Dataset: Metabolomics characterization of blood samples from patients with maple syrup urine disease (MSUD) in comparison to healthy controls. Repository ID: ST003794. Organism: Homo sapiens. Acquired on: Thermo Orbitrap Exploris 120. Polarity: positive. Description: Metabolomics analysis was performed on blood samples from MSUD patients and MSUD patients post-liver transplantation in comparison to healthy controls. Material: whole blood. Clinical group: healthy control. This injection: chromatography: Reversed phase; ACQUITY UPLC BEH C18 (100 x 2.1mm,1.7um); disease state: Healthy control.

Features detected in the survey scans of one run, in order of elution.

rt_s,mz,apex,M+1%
101,393.192,3.1e5,-
101,123.081,3.0e5,-
101,594.304,1.4e6,40
101,594.341,1.2e6,35
101,401.189,1.2e6,40
101,278.175,1.1e6,-
101,474.227,8.8e5,-
101,169.086,6.6e5,-
101,251.185,6.5e5,-
101,384.215,6.0e5,-
101,401.236,5.8e5,-
101,425.215,5.4e5,-
101,243.123,4.8e5,-
101,342.168,4.7e5,-
101,505.241,4.3e5,-
101,273.167,4.1e5,-
101,328.212,3.6e5,-
101,640.290,2.6e5,-
102,476.242,1.5e6,-
102,592.325,1.3e6,-
102,574.278,7.2e5,-
102,610.263,6.1e5,-
102,530.252,4.6e5,-
102,389.194,4.4e5,-
102,302.232,4.4e5,-
102,322.201,4.1e5,-
102,391.150,3.9e5,-
102,642.306,3.0e5,-
102,840.148,5.5e5,-
102,182.081,5.1e5,-
102,137.133,3.7e5,-
102,94.045,3.7e5,-
102,262.147,2.9e5,-
102,518.252,2.8e5,-
102,301.118,1.2e6,24
102,315.080,8.9e5,-
102,463.230,5.2e5,-
102,558.248,4.7e5,-
102,260.149,4.3e5,-
102,222.076,3.6e5,-
102,686.333,3.3e5,-
102,344.207,3.3e5,-
102,436.290,3.2e5,-
102,171.102,2.8e5,-
102,153.091,2.6e5,-
103,314.233,1.4e6,-
103,240.087,6.3e5,-
103,566.309,6.3e5,-
103,456.332,6.0e5,-
103,477.139,5.1e5,-
103,225.112,4.8e5,-
103,465.246,4.3e5,-
103,288.181,3.9e5,-
103,524.262,3.5e5,-
103,155.107,3.1e5,-
103,215.128,2.4e5,-
103,115.076,2.1e5,-
103,548.262,1.7e6,29
103,441.246,1.5e6,20
103,409.220,1.4e6,24
103,433.220,1.0e6,25
103,615.180,9.5e5,-
103,590.309,6.5e5,-
103,648.316,4.8e5,-
103,478.258,4.7e5,-
103,447.178,4.4e5,-
103,461.126,3.5e5,-
103,596.284,2.6e5,-
103,279.159,2.5e5,-
103,431.204,9.2e5,-
103,426.248,6.3e5,-
103,213.112,5.5e5,-
103,602.311,4.4e5,-
103,167.107,4.3e5,-
103,458.348,4.1e5,-
103,463.330,3.8e5,-
103,419.264,3.3e5,-
103,207.102,3.3e5,-
103,212.128,3.2e5,-
103,272.149,2.6e5,-
103,279.120,2.4e5,-
103,304.175,2.2e5,-
103,616.324,2.2e5,-
103,404.264,8.0e5,-
103,373.201,7.2e5,-
103,650.332,4.9e5,-
103,165.091,4.4e5,-
103,255.123,4.2e5,-
103,457.220,4.1e5,-
103,385.258,3.8e5,-
103,413.253,3.2e5,-
103,355.190,3.1e5,-
103,229.143,3.0e5,-
103,80.049,2.7e5,-
104,274.165,7.9e5,-
104,435.235,7.7e5,-
104,428.264,6.5e5,-
104,387.238,5.8e5,-
104,146.060,5.3e5,-
104,411.237,5.2e5,-
104,239.128,5.1e5,-
104,425.194,4.6e5,-
104,269.139,4.5e5,-
104,383.206,4.1e5,-
104,195.102,4.0e5,-
104,257.138,4.0e5,-
104,279.207,3.6e5,-
104,451.209,2.8e5,-
104,347.185,2.5e5,-
104,111.519,2.4e5,-
104,672.317,1.3e6,35
104,578.309,1.2e6,-
104,328.248,6.7e5,-
104,141.091,6.0e5,-
104,127.112,4.6e5,-
104,593.328,4.2e5,-
104,554.346,4.0e5,-
104,251.128,3.8e5,-
104,286.165,3.7e5,-
104,331.209,2.6e5,-
104,405.189,2.4e5,-
104,176.071,2.4e5,-
104,426.169,7.3e5,-
104,674.333,6.2e5,42
104,109.101,6.2e5,-
104,432.296,5.3e5,-
104,309.227,4.4e5,-
104,385.222,4.2e5,-
104,449.193,4.0e5,-
104,267.123,2.4e5,-
104,576.294,1.1e6,34
104,580.325,7.4e5,39
104,357.206,7.3e5,25
104,352.220,6.4e5,-
104,315.264,5.9e5,-
104,417.248,4.6e5,-
104,291.195,3.7e5,-
104,271.154,3.7e5,-
104,212.164,3.3e5,-
104,257.222,3.3e5,-
104,360.202,2.6e5,-
104,263.128,2.4e5,-
104,381.190,2.4e5,-
104,418.244,2.4e5,-
104,369.190,2.0e5,-
105,604.327,1.7e6,36
105,632.321,1.4e6,33
105,434.275,1.1e6,-
105,346.009,9.3e5,-
105,227.128,9.1e5,-
105,377.232,8.6e5,25
105,274.274,8.4e5,-
105,606.343,8.3e5,32
105,180.065,8.2e5,-
105,255.113,5.5e5,-
105,331.190,5.4e5,-
105,430.280,4.9e5,-
105,494.251,4.9e5,-
105,241.143,4.5e5,-
105,110.522,4.1e5,-
105,191.107,3.5e5,-
105,345.227,3.2e5,-
105,285.170,3.1e5,-
105,177.091,3.0e5,-
105,139.112,2.8e5,-
105,330.191,2.5e5,-
105,207.159,2.4e5,-
105,331.129,2.4e5,-
105,163.133,2.3e5,-
105,177.087,2.3e5,-
105,235.092,1.6e6,-
105,367.211,1.0e6,22
105,349.201,1.0e6,-
105,301.285,9.9e5,-
105,363.217,8.4e5,-
105,437.251,7.4e5,-
105,532.267,7.1e5,31
105,455.204,6.1e5,-
105,342.264,5.3e5,-
105,465.345,5.2e5,-
105,327.217,4.7e5,-
105,224.171,4.2e5,-
105,536.299,4.1e5,-
105,179.107,3.9e5,-
105,574.313,3.5e5,-
105,285.290,3.2e5,-
105,528.237,3.2e5,-
105,371.243,3.1e5,-
105,270.170,2.3e5,-
105,171.149,2.2e5,-
105,217.122,2.1e5,-
105,439.230,1.5e6,19
105,510.283,1.2e6,-
105,381.227,8.8e5,24
105,395.242,7.3e5,-
105,359.222,7.3e5,-
105,407.204,6.5e5,-
105,409.199,6.1e5,-
105,174.012,6.0e5,-
105,267.159,6.0e5,-
105,512.298,5.8e5,-
105,209.117,5.3e5,-
105,223.133,4.8e5,-
105,302.196,4.8e5,-
105,334.209,4.8e5,-
105,216.196,4.5e5,-
105,283.154,4.4e5,-
105,281.139,4.1e5,-
105,365.196,4.0e5,-
105,297.170,3.7e5,-
105,579.313,3.7e5,-
105,423.178,3.4e5,-
105,360.238,3.0e5,-
105,233.176,2.7e5,-
105,327.180,2.6e5,-
105,575.282,2.5e5,-
105,320.207,2.5e5,-
105,309.170,2.2e5,-
105,272.186,2.1e5,-
106,244.191,1.8e6,16
106,438.321,9.9e5,31
106,388.269,8.8e5,23
106,399.238,6.4e5,-
106,183.078,5.4e5,-
106,197.117,3.7e5,-
106,332.207,3.2e5,-
106,435.278,2.9e5,-
106,158.060,2.3e5,-
106,181.072,1.9e5,-
106,344.279,7.1e5,-
106,318.191,3.4e5,-
106,442.353,1.1e6,-
106,356.279,4.7e5,-
106,392.213,3.8e5,-
106,232.137,3.2e5,-
106,453.225,2.9e5,-
106,458.275,2.7e5,-
106,462.306,2.5e5,-
106,185.117,2.4e5,-
106,466.316,1.2e6,30
106,230.248,8.4e5,-
106,379.248,7.4e5,-
106,402.249,5.7e5,-
106,614.182,5.3e5,-
106,110.522,5.2e5,-
106,397.258,4.8e5,-
106,68.464,4.0e5,-
106,100.510,3.8e5,-
106,390.285,3.4e5,-
106,432.311,3.1e5,-
106,408.238,3.1e5,-
106,247.133,2.9e5,-
106,388.233,2.4e5,-
106,416.213,2.2e5,-
106,339.195,2.1e5,-
106,263.164,1.8e5,-
106,307.152,1.7e5,-
107,348.274,1.7e6,19
107,369.227,1.5e6,24
107,195.138,7.7e5,-
107,417.224,5.8e5,-
107,347.160,5.4e5,-
107,265.144,4.3e5,-
107,307.190,2.8e5,-
107,300.180,2.7e5,-
107,657.204,2.7e5,-
107,341.196,2.7e5,-
107,345.206,2.3e5,-
107,415.232,2.2e5,-
107,173.117,2.1e5,-
107,347.222,1.6e6,27
107,361.237,6.3e5,-
107,253.144,6.1e5,-
107,370.295,5.8e5,-
107,213.148,4.6e5,-
107,450.322,3.6e5,-
107,325.201,3.4e5,-
107,235.169,3.3e5,-
107,443.356,2.9e5,-
107,425.252,2.9e5,-
107,221.154,2.9e5,-
107,330.228,2.9e5,-
107,346.222,2.8e5,-
107,358.222,2.7e5,-
107,376.233,2.7e5,-
107,422.311,2.5e5,-
107,379.151,1.9e5,-
107,149.096,1.9e5,-
107,203.107,1.6e5,-
107,403.233,1.5e6,24
107,387.274,6.6e5,-
107,235.133,5.3e5,-
107,343.212,3.7e5,-
107,275.201,3.5e5,-
107,379.211,3.5e5,-
107,350.254,3.4e5,-
107,558.283,3.0e5,-
107,151.112,2.8e5,-
107,374.217,2.5e5,-
107,165.127,2.1e5,-
107,217.159,1.8e5,-
107,232.100,1.6e5,-
107,311.222,9.8e5,24
107,512.335,6.5e5,-
107,412.269,5.8e5,-
107,447.235,5.5e5,-
107,207.138,5.3e5,-
107,193.122,4.6e5,-
107,432.259,3.9e5,-
107,413.193,3.1e5,-
107,329.316,3.0e5,-
107,177.127,2.8e5,-
107,429.167,2.4e5,-
107,161.132,2.0e5,-
108,446.311,1.7e6,26
108,415.209,7.9e5,-
108,410.254,6.5e5,-
108,346.259,5.4e5,-
108,431.183,5.1e5,-
108,179.143,4.5e5,-
108,299.200,4.2e5,-
108,181.122,4.1e5,-
108,397.222,3.6e5,-
108,416.300,3.1e5,-
108,354.235,3.1e5,-
108,445.219,3.0e5,-
108,508.267,3.0e5,-
108,408.186,3.0e5,-
108,440.264,2.5e5,-
108,293.175,2.4e5,-
108,375.155,2.2e5,-
108,440.301,2.0e5,-
108,578.346,2.0e5,-
108,419.204,1.9e5,-
108,153.127,1.6e5,-
108,550.314,1.1e6,38
108,211.133,6.6e5,-
108,197.154,4.5e5,-
108,355.248,2.9e5,-
108,421.256,2.5e5,-
108,163.112,2.0e5,-
108,231.138,2.0e5,-
108,337.237,1.0e6,24
108,110.522,7.7e5,-
108,442.280,5.5e5,-
108,560.299,5.3e5,-
108,111.522,4.6e5,-
108,422.326,4.2e5,-
108,463.209,3.7e5,-
108,281.175,2.8e5,-
108,239.164,2.8e5,-
108,438.285,2.7e5,-
108,257.057,2.6e5,-
108,207.190,2.4e5,-
108,395.206,2.2e5,-
108,323.185,2.1e5,-
108,320.230,2.0e5,-
108,258.170,1.9e5,-
108,304.300,1.3e6,24
108,317.211,1.2e6,28
108,407.183,1.2e6,-
108,214.180,1.0e6,-
108,309.206,6.0e5,-
108,300.290,5.8e5,-
108,181.086,4.6e5,-
108,249.149,4.4e5,-
108,237.149,4.1e5,-
108,510.319,3.1e5,-
108,633.256,2.2e5,-
109,414.285,9.8e5,25
109,223.096,4.2e5,-
109,433.199,4.2e5,-
109,258.279,3.3e5,-
109,199.133,3.2e5,-
109,205.122,2.8e5,-
109,282.279,2.6e5,-
109,274.201,1.9e5,-
109,185.117,1.7e5,-
109,319.227,8.1e5,-
109,419.240,5.1e5,-
109,405.167,4.0e5,-
109,227.164,3.5e5,-
109,299.185,2.8e5,-
109,341.211,2.7e5,-
109,302.305,2.2e5,-
109,362.217,1.9e5,-
109,476.277,1.2e6,30
109,448.342,5.1e5,-
109,246.152,5.0e5,-
109,255.159,4.0e5,-
109,367.188,4.0e5,-
109,240.232,3.7e5,-
109,460.246,3.1e5,-
109,229.144,2.5e5,-
109,527.318,2.4e5,-
109,460.291,2.4e5,-
109,430.243,2.2e5,-
109,297.185,2.2e5,-
109,345.144,2.0e5,-
110,386.326,1.2e6,21
